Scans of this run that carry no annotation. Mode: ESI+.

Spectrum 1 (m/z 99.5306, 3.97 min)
ion 92.1135: 999

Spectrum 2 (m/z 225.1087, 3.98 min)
ion 81.0666: 272,
ion 83.0824: 255,
ion 99.9681: 225,
ion 143.9578: 290,
ion 144.9960: 225,
ion 155.0837: 268,
ion 156.0850: 246,
ion 163.1093: 255,
ion 183.1035: 221,
ion 183.1466: 246,
ion 184.9840: 242,
ion 185.0958: 234,
ion 204.1935: 255,
ion 205.0962: 242,
ion 207.1332: 238,
ion 213.1105: 255,
ion 220.9797: 251,
ion 225.1125: 999

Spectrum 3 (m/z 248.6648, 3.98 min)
ion 123.1167: 725,
ion 135.0547: 876,
ion 147.1198: 807,
ion 151.1518: 958,
ion 159.0227: 657,
ion 159.0704: 835,
ion 161.0975: 753,
ion 166.0822: 999,
ion 186.0561: 890,
ion 187.1435: 698,
ion 192.0872: 821,
ion 202.9716: 986,
ion 207.0044: 725,
ion 213.1715: 807,
ion 216.0989: 739,
ion 218.0840: 862,
ion 218.1428: 999,
ion 235.9584: 862

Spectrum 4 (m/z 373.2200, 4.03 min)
ion 95.0844: 104,
ion 111.0807: 89,
ion 112.0846: 93,
ion 123.0813: 96,
ion 141.1114: 108,
ion 211.0614: 89,
ion 215.1403: 93,
ion 217.1416: 89,
ion 259.0494: 98,
ion 259.0846: 93,
ion 317.1016: 92,
ion 328.1145: 90,
ion 331.2016: 99,
ion 357.2002: 107,
ion 366.1895: 107,
ion 371.2234: 170,
ion 371.2607: 133,
ion 373.2183: 999

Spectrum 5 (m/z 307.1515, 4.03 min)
ion 91.0583: 401,
ion 151.1053: 305,
ion 153.0516: 278,
ion 168.0234: 283,
ion 168.0750: 272,
ion 169.0517: 443,
ion 183.1116: 278,
ion 195.1250: 326,
ion 201.0970: 272,
ion 202.0945: 422,
ion 213.8084: 299,
ion 231.1166: 299,
ion 245.1907: 363,
ion 251.2042: 315,
ion 292.1121: 401,
ion 293.1402: 331,
ion 298.1465: 278,
ion 307.1525: 999

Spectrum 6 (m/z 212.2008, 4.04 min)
ion 95.0844: 105,
ion 98.9875: 76,
ion 101.0595: 90,
ion 109.1002: 78,
ion 125.9875: 157,
ion 134.0666: 83,
ion 143.0495: 128,
ion 155.1464: 157,
ion 166.1275: 62,
ion 169.0310: 121,
ion 173.0523: 112,
ion 178.1340: 110,
ion 179.0649: 76,
ion 181.0973: 74,
ion 184.0742: 147,
ion 190.0995: 91,
ion 201.0913: 91,
ion 212.2018: 999

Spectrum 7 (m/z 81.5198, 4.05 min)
ion 79.0146: 999,
ion 79.0296: 855,
ion 79.5169: 558

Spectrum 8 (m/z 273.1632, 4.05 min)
ion 96.9957: 480,
ion 139.0621: 480,
ion 141.0995: 581,
ion 153.0910: 472,
ion 163.0737: 488,
ion 165.0749: 503,
ion 167.0882: 581,
ion 185.0313: 565,
ion 197.1196: 503,
ion 210.1430: 573,
ion 237.1559: 635,
ion 246.1425: 604,
ion 247.1016: 558,
ion 251.1285: 534,
ion 255.1492: 867,
ion 256.1490: 627,
ion 260.0850: 519,
ion 264.1489: 999

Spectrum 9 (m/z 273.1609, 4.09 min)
ion 143.1091: 422,
ion 145.0560: 350,
ion 147.0547: 400,
ion 161.0495: 433,
ion 170.0832: 350,
ion 173.0864: 394,
ion 195.0723: 488,
ion 212.1997: 977,
ion 214.1229: 350,
ion 226.2149: 549,
ion 235.0484: 389,
ion 246.1444: 361,
ion 247.1518: 389,
ion 254.1940: 350,
ion 255.1087: 361,
ion 255.1481: 999,
ion 263.1464: 400,
ion 264.1587: 483

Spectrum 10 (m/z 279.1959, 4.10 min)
ion 93.0730: 695,
ion 109.0676: 727,
ion 117.0499: 640,
ion 123.0830: 608,
ion 161.1354: 662,
ion 165.0883: 695,
ion 191.0571: 630,
ion 195.0806: 760,
ion 204.8796: 651,
ion 205.1617: 792,
ion 216.0609: 630,
ion 228.1281: 673,
ion 243.1167: 716,
ion 245.1566: 803,
ion 251.1097: 640,
ion 260.0916: 673,
ion 261.1801: 999,
ion 277.2182: 695

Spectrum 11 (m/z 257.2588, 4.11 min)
ion 155.1431: 41,
ion 212.2007: 713,
ion 213.2044: 131,
ion 226.1081: 34,
ion 236.1112: 32,
ion 257.2588: 999

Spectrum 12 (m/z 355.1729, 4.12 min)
ion 96.0864: 129,
ion 125.0987: 104,
ion 131.0899: 104,
ion 139.0489: 121,
ion 139.0691: 106,
ion 155.1490: 108,
ion 185.1369: 106,
ion 207.0902: 108,
ion 209.1229: 123,
ion 245.0909: 125,
ion 250.1171: 132,
ion 277.2180: 106,
ion 312.2016: 117,
ion 317.1299: 114,
ion 338.2347: 108,
ion 345.1360: 115,
ion 353.1833: 151,
ion 355.1732: 999

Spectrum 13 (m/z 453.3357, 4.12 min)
ion 108.0922: 294,
ion 119.0913: 320,
ion 121.0972: 294,
ion 124.0848: 324,
ion 151.9627: 368,
ion 190.1173: 372,
ion 195.1194: 294,
ion 211.0932: 430,
ion 259.1005: 298,
ion 302.0975: 298,
ion 336.7029: 337,
ion 383.1925: 342,
ion 407.3294: 285,
ion 433.2590: 320,
ion 445.7924: 622,
ion 451.2175: 416,
ion 451.2724: 999,
ion 453.3362: 399

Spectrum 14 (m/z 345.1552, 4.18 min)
ion 76.0783: 175,
ion 105.0699: 159,
ion 111.0460: 159,
ion 143.0685: 181,
ion 155.0677: 375,
ion 168.0647: 157,
ion 173.0801: 659,
ion 175.1346: 186,
ion 179.0783: 151,
ion 184.9339: 173,
ion 211.0036: 157,
ion 217.1083: 290,
ion 231.1106: 157,
ion 248.1790: 151,
ion 326.2267: 215,
ion 328.1794: 173,
ion 328.2437: 306,
ion 345.1574: 999

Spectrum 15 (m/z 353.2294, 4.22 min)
ion 95.0843: 60,
ion 109.1019: 68,
ion 135.0846: 174,
ion 163.0711: 79,
ion 216.1075: 71,
ion 231.0953: 61,
ion 238.2965: 61,
ion 243.0822: 61,
ion 251.0968: 61,
ion 275.2036: 74,
ion 291.1704: 65,
ion 291.2078: 71,
ion 295.1778: 84,
ion 317.1723: 67,
ion 333.1988: 67,
ion 337.1518: 64,
ion 351.6849: 71,
ion 353.2285: 999

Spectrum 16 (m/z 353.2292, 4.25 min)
ion 85.0641: 116,
ion 101.0535: 136,
ion 131.0854: 138,
ion 166.0891: 172,
ion 173.0130: 163,
ion 195.1028: 120,
ion 223.0258: 143,
ion 228.1491: 156,
ion 245.0630: 138,
ion 251.1254: 120,
ion 269.0777: 118,
ion 285.1707: 140,
ion 286.1462: 132,
ion 312.0857: 118,
ion 337.1341: 118,
ion 346.2610: 118,
ion 351.2202: 212,
ion 353.2283: 999

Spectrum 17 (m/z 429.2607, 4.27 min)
ion 133.0868: 83,
ion 145.0152: 91,
ion 173.1440: 94,
ion 177.0891: 83,
ion 211.1106: 86,
ion 219.1375: 86,
ion 239.1408: 91,
ion 242.1587: 85,
ion 263.0398: 104,
ion 312.1455: 89,
ion 327.7002: 95,
ion 333.1410: 101,
ion 353.1685: 98,
ion 378.0908: 82,
ion 400.7292: 97,
ion 427.2329: 262,
ion 427.7591: 89,
ion 429.2620: 999

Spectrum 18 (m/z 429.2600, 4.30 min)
ion 121.1044: 65,
ion 123.0814: 67,
ion 137.1047: 79,
ion 143.0900: 67,
ion 161.0975: 66,
ion 163.1094: 74,
ion 188.1086: 66,
ion 232.1375: 63,
ion 261.1776: 63,
ion 281.0954: 100,
ion 303.1953: 76,
ion 327.1781: 68,
ion 327.6895: 73,
ion 353.1088: 68,
ion 384.1947: 68,
ion 427.2237: 105,
ion 427.2545: 89,
ion 429.2604: 999

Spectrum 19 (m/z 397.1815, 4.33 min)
ion 129.0472: 130,
ion 145.0992: 124,
ion 169.0673: 114,
ion 182.0709: 116,
ion 201.0914: 131,
ion 245.1597: 167,
ion 261.1518: 153,
ion 280.1652: 116,
ion 296.1569: 130,
ion 297.1818: 114,
ion 325.1653: 163,
ion 343.2311: 145,
ion 361.2357: 114,
ion 364.4209: 143,
ion 380.2067: 151,
ion 387.7684: 122,
ion 395.2285: 131,
ion 397.1820: 999

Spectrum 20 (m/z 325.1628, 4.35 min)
ion 98.0709: 268,
ion 111.0840: 300,
ion 147.0861: 273,
ion 181.0331: 305,
ion 195.0305: 337,
ion 195.1195: 279,
ion 198.9972: 289,
ion 211.0933: 279,
ion 239.1260: 358,
ion 254.0639: 300,
ion 265.0675: 352,
ion 273.0883: 268,
ion 274.1187: 279,
ion 284.1030: 310,
ion 295.0276: 384,
ion 305.2119: 363,
ion 313.1237: 305,
ion 325.1617: 999

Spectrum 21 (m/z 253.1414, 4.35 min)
ion 105.0720: 280,
ion 113.0644: 200,
ion 120.1623: 140,
ion 123.1167: 295,
ion 137.1373: 235,
ion 147.1199: 200,
ion 193.0511: 250,
ion 203.8041: 95,
ion 207.1333: 195,
ion 209.0740: 210,
ion 211.1048: 285,
ion 217.1211: 280,
ion 226.2143: 120,
ion 232.9842: 90,
ion 237.0848: 330,
ion 239.1485: 175,
ion 243.0980: 390,
ion 253.1434: 999

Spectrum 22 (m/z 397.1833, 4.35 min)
ion 125.0632: 297,
ion 151.0711: 292,
ion 152.1162: 283,
ion 177.1182: 269,
ion 189.1144: 288,
ion 233.1634: 283,
ion 259.1327: 292,
ion 268.1318: 306,
ion 288.8390: 320,
ion 294.0303: 349,
ion 324.0823: 278,
ion 353.2396: 278,
ion 362.3419: 302,
ion 378.2068: 339,
ion 381.2057: 288,
ion 390.2019: 288,
ion 395.1354: 273,
ion 397.1847: 999

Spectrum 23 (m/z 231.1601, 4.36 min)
ion 83.0860: 253,
ion 98.0689: 263,
ion 106.0719: 224,
ion 115.0752: 343,
ion 149.1448: 199,
ion 153.0910: 169,
ion 160.9687: 219,
ion 161.0217: 253,
ion 167.1475: 273,
ion 168.1525: 288,
ion 183.0766: 323,
ion 192.0956: 348,
ion 210.1084: 288,
ion 213.1484: 373,
ion 221.1129: 343,
ion 222.0757: 278,
ion 223.1150: 229,
ion 231.1582: 999

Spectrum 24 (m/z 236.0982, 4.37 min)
ion 107.0869: 383,
ion 113.0602: 371,
ion 118.1355: 339,
ion 121.0978: 390,
ion 125.0981: 314,
ion 137.0627: 377,
ion 142.0160: 390,
ion 149.0962: 402,
ion 153.9269: 346,
ion 170.1299: 333,
ion 204.0685: 496,
ion 209.0484: 672,
ion 215.0732: 502,
ion 217.0918: 308,
ion 226.1185: 402,
ion 227.0594: 396,
ion 227.1252: 333,
ion 236.0984: 999

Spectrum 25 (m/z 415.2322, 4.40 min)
ion 133.1028: 255,
ion 137.1070: 287,
ion 143.1067: 255,
ion 151.1176: 291,
ion 153.0959: 267,
ion 167.0677: 263,
ion 167.1140: 336,
ion 171.1049: 295,
ion 181.0531: 303,
ion 181.1215: 267,
ion 227.1284: 457,
ion 255.0164: 283,
ion 257.1407: 307,
ion 314.2684: 740,
ion 324.8925: 255,
ion 379.2332: 267,
ion 399.3996: 251,
ion 415.2302: 999

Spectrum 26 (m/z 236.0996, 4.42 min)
ion 97.1016: 126,
ion 120.0532: 157,
ion 125.0950: 210,
ion 126.0957: 114,
ion 133.0982: 118,
ion 142.0420: 136,
ion 171.1104: 120,
ion 179.0889: 118,
ion 189.0158: 161,
ion 203.0831: 109,
ion 206.1119: 130,
ion 209.0545: 186,
ion 212.1065: 138,
ion 213.0379: 118,
ion 213.0786: 114,
ion 227.0615: 178,
ion 227.1191: 111,
ion 236.0977: 999

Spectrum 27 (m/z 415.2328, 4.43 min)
ion 97.1029: 289,
ion 125.0968: 255,
ion 149.1302: 138,
ion 171.1282: 140,
ion 201.1845: 163,
ion 227.1279: 520,
ion 229.0458: 140,
ion 236.1511: 154,
ion 250.1833: 138,
ion 256.1459: 138,
ion 295.1575: 165,
ion 323.1621: 170,
ion 349.1631: 165,
ion 387.2010: 142,
ion 405.2235: 145,
ion 406.2177: 156,
ion 413.2125: 185,
ion 415.2308: 999

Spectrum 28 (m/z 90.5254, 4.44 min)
ion 79.0211: 385,
ion 79.0898: 57,
ion 86.0084: 274,
ion 86.0232: 270,
ion 88.0223: 999

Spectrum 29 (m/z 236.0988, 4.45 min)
ion 97.0988: 246,
ion 101.0655: 287,
ion 110.1170: 215,
ion 114.1080: 192,
ion 125.0988: 198,
ion 126.9688: 178,
ion 140.0754: 185,
ion 144.9793: 178,
ion 149.0646: 198,
ion 153.0861: 202,
ion 178.1234: 380,
ion 185.0855: 195,
ion 209.0484: 192,
ion 213.1018: 185,
ion 217.1211: 188,
ion 222.0994: 226,
ion 227.0597: 322,
ion 236.0980: 999

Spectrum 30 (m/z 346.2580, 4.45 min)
ion 76.0383: 303,
ion 83.0842: 259,
ion 93.0710: 312,
ion 121.0672: 259,
ion 143.0876: 259,
ion 187.0401: 294,
ion 194.1005: 259,
ion 195.0805: 277,
ion 207.0616: 290,
ion 263.1075: 285,
ion 277.0799: 575,
ion 278.0737: 268,
ion 307.2806: 285,
ion 309.2304: 290,
ion 310.2416: 370,
ion 311.2319: 303,
ion 328.2470: 999,
ion 329.2536: 401

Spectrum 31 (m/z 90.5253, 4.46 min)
ion 79.0163: 674,
ion 88.0211: 999,
ion 88.1011: 141

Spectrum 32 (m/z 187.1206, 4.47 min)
ion 95.0825: 206,
ion 113.0454: 182,
ion 113.0751: 174,
ion 117.9711: 182,
ion 127.1125: 222,
ion 128.9590: 77,
ion 130.0348: 275,
ion 147.9311: 505,
ion 149.1206: 186,
ion 153.0196: 186,
ion 164.0589: 198,
ion 165.9353: 198,
ion 168.0802: 142,
ion 181.1242: 154,
ion 187.1175: 999

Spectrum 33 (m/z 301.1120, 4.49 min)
ion 127.1101: 150,
ion 137.0627: 141,
ion 155.0722: 157,
ion 157.0662: 162,
ion 173.0779: 240,
ion 179.0489: 150,
ion 188.0557: 195,
ion 201.0606: 157,
ion 203.0221: 146,
ion 205.0305: 150,
ion 215.0806: 181,
ion 229.0376: 242,
ion 237.0878: 270,
ion 265.0804: 155,
ion 267.2005: 143,
ion 277.1088: 169,
ion 284.2203: 200,
ion 301.1116: 999

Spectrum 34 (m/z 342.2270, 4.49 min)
ion 76.0418: 347,
ion 108.0963: 369,
ion 133.0992: 465,
ion 143.0114: 379,
ion 171.0136: 342,
ion 171.1014: 523,
ion 173.0994: 342,
ion 239.1762: 331,
ion 252.1419: 353,
ion 262.1464: 337,
ion 267.2000: 999,
ion 268.1981: 347,
ion 287.0962: 390,
ion 303.1293: 385,
ion 307.2080: 411,
ion 324.2177: 961,
ion 326.2338: 358,
ion 342.2233: 785

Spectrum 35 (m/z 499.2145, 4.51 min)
ion 178.1341: 44,
ion 192.1260: 41,
ion 200.1287: 42,
ion 203.1427: 42,
ion 214.1418: 50,
ion 225.1351: 41,
ion 233.0754: 45,
ion 267.1746: 41,
ion 283.1185: 45,
ion 284.1216: 57,
ion 287.1672: 45,
ion 309.1319: 74,
ion 338.1874: 41,
ion 408.2420: 50,
ion 413.1809: 91,
ion 481.3078: 47,
ion 497.2526: 114,
ion 499.2143: 999

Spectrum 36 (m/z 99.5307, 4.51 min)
ion 79.0155: 999,
ion 82.0102: 415,
ion 88.0227: 603,
ion 97.0291: 613

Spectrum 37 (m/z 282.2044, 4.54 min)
ion 89.0564: 281,
ion 108.0468: 290,
ion 137.1350: 266,
ion 145.1009: 290,
ion 148.0580: 319,
ion 163.0790: 271,
ion 189.0269: 285,
ion 190.1312: 309,
ion 217.0157: 266,
ion 230.1285: 376,
ion 238.2078: 276,
ion 246.1454: 314,
ion 254.0926: 309,
ion 261.2387: 281,
ion 263.1432: 338,
ion 264.1223: 309,
ion 265.1843: 276,
ion 282.2042: 999

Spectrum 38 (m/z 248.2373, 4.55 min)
ion 91.0544: 240,
ion 92.0619: 66,
ion 135.1147: 83,
ion 143.0589: 78,
ion 153.0539: 58,
ion 156.1745: 207,
ion 163.0457: 82,
ion 174.1088: 86,
ion 178.0755: 104,
ion 184.9581: 67,
ion 185.1206: 97,
ion 196.0656: 79,
ion 216.1133: 80,
ion 217.1210: 154,
ion 218.1133: 67,
ion 231.0431: 75,
ion 238.1307: 71,
ion 248.2354: 999

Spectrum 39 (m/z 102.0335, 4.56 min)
ion 79.0171: 607,
ion 82.0193: 76,
ion 84.9576: 63,
ion 88.0225: 999,
ion 89.0244: 87,
ion 91.0279: 134,
ion 97.0267: 290,
ion 100.0321: 130

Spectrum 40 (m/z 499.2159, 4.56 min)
ion 89.0601: 234,
ion 124.0857: 234,
ion 157.0896: 285,
ion 222.1141: 245,
ion 248.1036: 245,
ion 263.1332: 260,
ion 281.1785: 285,
ion 290.2238: 249,
ion 385.1975: 234,
ion 411.2427: 241,
ion 443.1992: 241,
ion 456.2571: 249,
ion 484.2750: 249,
ion 497.2457: 567,
ion 497.2612: 274,
ion 497.2952: 443,
ion 497.3800: 285,
ion 499.2206: 999

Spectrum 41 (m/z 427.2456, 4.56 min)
ion 137.0952: 120,
ion 145.0942: 120,
ion 149.0451: 120,
ion 161.1353: 124,
ion 171.1020: 212,
ion 207.1360: 122,
ion 217.1268: 178,
ion 219.0931: 122,
ion 237.1459: 128,
ion 247.1859: 122,
ion 275.1442: 140,
ion 357.2402: 176,
ion 366.1050: 122,
ion 384.0461: 138,
ion 401.2383: 134,
ion 425.1765: 126,
ion 425.2576: 216,
ion 427.2473: 999

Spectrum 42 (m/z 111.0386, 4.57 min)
ion 77.9927: 308,
ion 79.0190: 450,
ion 88.0217: 999,
ion 97.0035: 624,
ion 100.0118: 716,
ion 109.0211: 425,
ion 111.0419: 524

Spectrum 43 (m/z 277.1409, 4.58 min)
ion 112.0867: 59,
ion 124.1102: 71,
ion 133.0592: 61,
ion 137.1326: 56,
ion 142.0776: 74,
ion 147.1174: 54,
ion 150.1332: 62,
ion 180.1264: 65,
ion 181.0893: 73,
ion 194.0728: 67,
ion 201.0434: 54,
ion 212.9478: 68,
ion 233.0904: 61,
ion 236.0776: 70,
ion 244.1261: 67,
ion 249.1204: 76,
ion 267.1224: 74,
ion 277.1400: 999

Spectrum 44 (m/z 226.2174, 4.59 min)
ion 91.0716: 258,
ion 95.0873: 405,
ion 99.0806: 200,
ion 101.9538: 200,
ion 119.0878: 236,
ion 125.9796: 208,
ion 137.0441: 226,
ion 140.9034: 222,
ion 143.8575: 208,
ion 158.9625: 204,
ion 161.9687: 326,
ion 182.0708: 215,
ion 184.0958: 276,
ion 184.9899: 301,
ion 205.0647: 218,
ion 214.0878: 297,
ion 215.1170: 233,
ion 226.2178: 999

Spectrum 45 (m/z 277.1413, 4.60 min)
ion 119.0874: 268,
ion 133.0593: 227,
ion 133.1190: 305,
ion 149.0162: 219,
ion 165.0879: 227,
ion 170.0781: 252,
ion 176.0790: 256,
ion 179.0864: 268,
ion 197.1124: 227,
ion 201.0097: 239,
ion 203.0691: 326,
ion 229.9912: 272,
ion 235.1004: 239,
ion 246.1205: 235,
ion 259.1714: 252,
ion 260.1334: 219,
ion 266.0504: 293,
ion 277.1409: 999

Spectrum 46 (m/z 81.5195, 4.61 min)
ion 79.0168: 999

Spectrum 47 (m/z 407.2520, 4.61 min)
ion 89.0546: 239,
ion 121.0375: 704,
ion 123.1102: 251,
ion 136.0349: 259,
ion 139.1092: 247,
ion 153.0887: 247,
ion 161.0976: 275,
ion 201.1593: 230,
ion 203.0322: 255,
ion 224.1074: 239,
ion 292.1430: 239,
ion 347.1788: 235,
ion 380.1371: 287,
ion 382.1730: 291,
ion 405.1954: 340,
ion 405.2229: 457,
ion 405.2534: 267,
ion 407.2527: 999

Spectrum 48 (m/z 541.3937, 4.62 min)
ion 117.0905: 999,
ion 175.1343: 568,
ion 198.0943: 165,
ion 233.1728: 401,
ion 287.1774: 175,
ion 291.2209: 363,
ion 343.2902: 203,
ion 381.0571: 188,
ion 422.0774: 175,
ion 425.2357: 190,
ion 429.2654: 213,
ion 489.4808: 188,
ion 498.4984: 464,
ion 507.5033: 271,
ion 539.2478: 200,
ion 539.2956: 195,
ion 539.7898: 172,
ion 541.3994: 611

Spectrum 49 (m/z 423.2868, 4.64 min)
ion 101.0556: 228,
ion 107.0828: 198,
ion 147.1103: 202,
ion 165.0865: 283,
ion 180.9904: 257,
ion 240.2310: 999,
ion 272.1520: 217,
ion 284.9289: 217,
ion 308.0418: 242,
ion 332.1502: 220,
ion 337.1306: 217,
ion 341.1805: 213,
ion 351.0550: 202,
ion 379.2489: 228,
ion 393.7364: 235,
ion 404.2589: 198,
ion 421.2513: 360,
ion 423.2924: 301

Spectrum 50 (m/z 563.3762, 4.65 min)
ion 82.1129: 18,
ion 107.0849: 16,
ion 181.1028: 18,
ion 185.1371: 17,
ion 246.1704: 16,
ion 254.1402: 17,
ion 295.1953: 16,
ion 310.8250: 16,
ion 323.9893: 16,
ion 362.2625: 17,
ion 362.7821: 17,
ion 510.4929: 17,
ion 528.1757: 24,
ion 529.3014: 20,
ion 542.7787: 18,
ion 543.6693: 16,
ion 561.3471: 60,
ion 563.3757: 999

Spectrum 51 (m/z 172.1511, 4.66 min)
ion 88.9795: 49,
ion 90.8648: 50,
ion 100.0756: 44,
ion 101.0816: 58,
ion 107.0849: 43,
ion 126.0869: 41,
ion 128.1076: 174,
ion 129.0953: 52,
ion 132.0026: 90,
ion 135.1404: 43,
ion 142.1204: 81,
ion 142.1441: 57,
ion 143.1228: 75,
ion 148.0193: 41,
ion 149.0234: 41,
ion 156.1349: 78,
ion 170.1508: 59,
ion 172.1513: 999

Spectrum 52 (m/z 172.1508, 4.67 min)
ion 88.0096: 137,
ion 89.0508: 139,
ion 104.0078: 95,
ion 109.1002: 124,
ion 114.0968: 129,
ion 125.1344: 131,
ion 126.9711: 113,
ion 128.1075: 405,
ion 132.0053: 103,
ion 132.9789: 210,
ion 140.1084: 195,
ion 142.1275: 92,
ion 150.0148: 452,
ion 154.0405: 131,
ion 161.1480: 139,
ion 168.1396: 89,
ion 169.0751: 129,
ion 172.1511: 999

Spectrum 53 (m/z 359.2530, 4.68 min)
ion 88.0787: 159,
ion 115.0859: 999,
ion 116.0712: 277,
ion 117.0715: 253,
ion 133.0970: 244,
ion 141.0641: 151,
ion 212.1036: 154,
ion 226.2160: 893,
ion 227.1912: 163,
ion 227.2248: 374,
ion 240.2365: 256,
ion 262.1682: 471,
ion 270.2411: 159,
ion 287.2686: 263,
ion 297.2509: 732,
ion 301.2232: 170,
ion 315.2595: 277,
ion 359.2494: 279

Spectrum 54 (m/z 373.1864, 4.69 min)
ion 94.0837: 47,
ion 101.0584: 138,
ion 111.0446: 88,
ion 129.0544: 59,
ion 153.0910: 45,
ion 155.0703: 553,
ion 156.0706: 62,
ion 173.0813: 675,
ion 173.1106: 47,
ion 174.0861: 64,
ion 183.1008: 88,
ion 219.1120: 44,
ion 227.1222: 71,
ion 245.1406: 86,
ion 254.1645: 42,
ion 270.1691: 43,
ion 354.2651: 57,
ion 373.1862: 999

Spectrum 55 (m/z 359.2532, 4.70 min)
ion 115.0865: 674,
ion 116.0708: 364,
ion 116.0898: 176,
ion 119.0848: 167,
ion 133.1010: 102,
ion 159.0779: 175,
ion 177.0837: 153,
ion 226.2166: 999,
ion 227.2148: 213,
ion 240.2292: 124,
ion 262.1570: 256,
ion 270.2451: 220,
ion 287.2669: 202,
ion 297.2581: 435,
ion 315.2603: 143,
ion 341.1472: 100,
ion 341.2438: 140,
ion 359.2530: 287

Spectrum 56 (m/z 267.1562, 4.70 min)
ion 123.1144: 209,
ion 140.9625: 195,
ion 147.1204: 237,
ion 149.0889: 198,
ion 169.0672: 184,
ion 169.1216: 170,
ion 169.1630: 255,
ion 179.1235: 184,
ion 187.1462: 188,
ion 209.0285: 195,
ion 210.1055: 177,
ion 212.1152: 188,
ion 230.1344: 227,
ion 233.1877: 174,
ion 237.1307: 244,
ion 251.1948: 163,
ion 255.0481: 227,
ion 267.1594: 999

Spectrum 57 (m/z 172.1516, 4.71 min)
ion 88.0115: 342,
ion 100.0736: 303,
ion 112.9459: 34,
ion 114.0846: 73,
ion 122.0919: 348,
ion 128.1084: 662,
ion 129.0946: 387,
ion 130.0166: 208,
ion 132.0038: 595,
ion 142.1228: 213,
ion 148.9747: 303,
ion 149.0282: 320,
ion 160.0735: 123,
ion 168.1305: 213,
ion 169.0543: 298,
ion 172.1544: 999

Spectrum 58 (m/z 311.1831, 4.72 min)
ion 121.1043: 76,
ion 123.0438: 104,
ion 189.0678: 80,
ion 227.1191: 79,
ion 233.0691: 89,
ion 262.1915: 79,
ion 264.1674: 75,
ion 275.2027: 93,
ion 278.0471: 76,
ion 281.1619: 86,
ion 291.2011: 72,
ion 293.2228: 80,
ion 300.1497: 77,
ion 304.1523: 104,
ion 309.0973: 83,
ion 309.1673: 77,
ion 309.2003: 134,
ion 311.1833: 999

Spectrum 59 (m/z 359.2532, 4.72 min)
ion 115.0882: 970,
ion 116.0688: 805,
ion 116.0952: 320,
ion 133.0993: 215,
ion 134.1003: 239,
ion 226.2162: 999,
ion 227.2175: 397,
ion 229.1180: 163,
ion 232.9385: 160,
ion 270.2475: 170,
ion 277.0855: 158,
ion 279.1499: 194,
ion 297.2540: 368,
ion 298.2542: 175,
ion 301.1505: 172,
ion 315.2609: 215,
ion 336.2173: 151,
ion 354.1475: 170

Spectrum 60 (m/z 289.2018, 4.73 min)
ion 109.1001: 192,
ion 111.1154: 178,
ion 112.0825: 212,
ion 144.0915: 192,
ion 147.1198: 225,
ion 153.0909: 178,
ion 165.1337: 195,
ion 182.0600: 195,
ion 200.0259: 182,
ion 227.2208: 357,
ion 245.1722: 266,
ion 249.0952: 185,
ion 254.1462: 212,
ion 264.0639: 182,
ion 264.1706: 185,
ion 265.0836: 222,
ion 271.1923: 999,
ion 272.1942: 387

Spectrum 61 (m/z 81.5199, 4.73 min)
ion 79.0161: 999,
ion 79.0933: 258,
ion 79.1057: 226

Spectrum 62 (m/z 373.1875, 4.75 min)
ion 98.9795: 254,
ion 120.0989: 216,
ion 121.0999: 262,
ion 127.0742: 250,
ion 155.0817: 358,
ion 173.0795: 824,
ion 192.0982: 262,
ion 242.1864: 225,
ion 278.1167: 241,
ion 285.2108: 229,
ion 322.6649: 279,
ion 329.1715: 221,
ion 339.0697: 270,
ion 354.2799: 291,
ion 355.1795: 221,
ion 361.6790: 262,
ion 371.3010: 237,
ion 373.1901: 999

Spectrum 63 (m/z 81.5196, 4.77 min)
ion 79.0165: 999,
ion 79.5223: 598

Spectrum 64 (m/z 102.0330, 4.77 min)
ion 79.0197: 984,
ion 79.0544: 111,
ion 88.0230: 621,
ion 91.0299: 76,
ion 97.0287: 999,
ion 100.0278: 92

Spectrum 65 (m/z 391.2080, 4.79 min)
ion 99.0440: 104,
ion 120.0140: 94,
ion 121.0394: 163,
ion 131.0876: 181,
ion 139.0517: 179,
ion 142.0800: 130,
ion 162.0917: 102,
ion 197.1317: 102,
ion 199.1122: 94,
ion 227.0802: 94,
ion 228.9855: 104,
ion 246.1390: 95,
ion 259.1487: 95,
ion 355.2847: 100,
ion 374.1846: 114,
ion 389.2209: 125,
ion 389.3196: 140,
ion 391.2093: 999

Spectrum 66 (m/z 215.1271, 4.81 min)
ion 104.0503: 245,
ion 105.0544: 999,
ion 146.1052: 120,
ion 147.1149: 230,
ion 155.1340: 210,
ion 174.9528: 310,
ion 192.0953: 320,
ion 194.1086: 325,
ion 196.1882: 205,
ion 202.0518: 165,
ion 213.1655: 175

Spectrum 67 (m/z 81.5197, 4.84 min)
ion 79.0171: 999

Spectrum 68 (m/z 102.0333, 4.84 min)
ion 79.0176: 999,
ion 84.0793: 82,
ion 85.0273: 55,
ion 88.0232: 851,
ion 89.0243: 93,
ion 89.8827: 67,
ion 91.0243: 94,
ion 97.0292: 79,
ion 100.0310: 165

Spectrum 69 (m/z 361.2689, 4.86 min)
ion 226.2167: 999,
ion 227.2194: 201,
ion 228.2175: 69,
ion 361.2699: 161

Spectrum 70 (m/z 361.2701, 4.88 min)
ion 226.2170: 999,
ion 227.2195: 192,
ion 361.2698: 103

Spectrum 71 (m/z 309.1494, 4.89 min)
ion 91.0526: 578,
ion 107.0498: 999,
ion 111.1196: 568,
ion 118.0446: 549,
ion 131.0529: 695,
ion 131.0844: 529,
ion 137.0603: 725,
ion 146.0740: 686,
ion 149.0257: 539,
ion 149.1351: 539,
ion 155.0722: 549,
ion 178.0809: 568,
ion 187.0890: 647,
ion 193.0455: 549,
ion 208.0795: 568,
ion 235.1367: 578,
ion 307.1432: 754,
ion 307.1843: 842

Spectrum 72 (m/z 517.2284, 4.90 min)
ion 87.0544: 59,
ion 111.0445: 90,
ion 133.0891: 60,
ion 155.0691: 288,
ion 161.0546: 62,
ion 173.0803: 999,
ion 174.0845: 86,
ion 186.1335: 63,
ion 217.1067: 238,
ion 239.0933: 61,
ion 345.1571: 197,
ion 381.7101: 66,
ion 389.1716: 71,
ion 458.5562: 60,
ion 508.5163: 66,
ion 514.3638: 172,
ion 515.2828: 159,
ion 517.2296: 889

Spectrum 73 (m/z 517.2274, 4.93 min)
ion 125.0975: 169,
ion 130.0575: 126,
ion 149.0914: 126,
ion 155.0995: 140,
ion 173.0804: 724,
ion 218.1065: 128,
ion 230.1495: 128,
ion 301.1441: 134,
ion 307.1621: 153,
ion 309.1779: 126,
ion 344.1608: 130,
ion 400.7252: 138,
ion 514.3075: 142,
ion 514.3546: 142,
ion 515.2745: 682,
ion 515.3029: 151,
ion 515.3384: 175,
ion 517.2300: 999

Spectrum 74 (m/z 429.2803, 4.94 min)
ion 133.0638: 52,
ion 147.0957: 61,
ion 151.1127: 49,
ion 161.0924: 48,
ion 174.1432: 48,
ion 199.1465: 47,
ion 221.1514: 52,
ion 260.1782: 52,
ion 312.2159: 62,
ion 357.1308: 50,
ion 363.6766: 52,
ion 371.2108: 52,
ion 387.2398: 75,
ion 388.2545: 53,
ion 393.2151: 51,
ion 419.7540: 48,
ion 427.7344: 57,
ion 429.2815: 999

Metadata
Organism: Homo sapiens
Acquired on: maXis
This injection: method: maXis Impact, ESI positive; extract: ethanol-water (1:1); material: phone surface swab; time: 4 months after first collection (Time2)
Project: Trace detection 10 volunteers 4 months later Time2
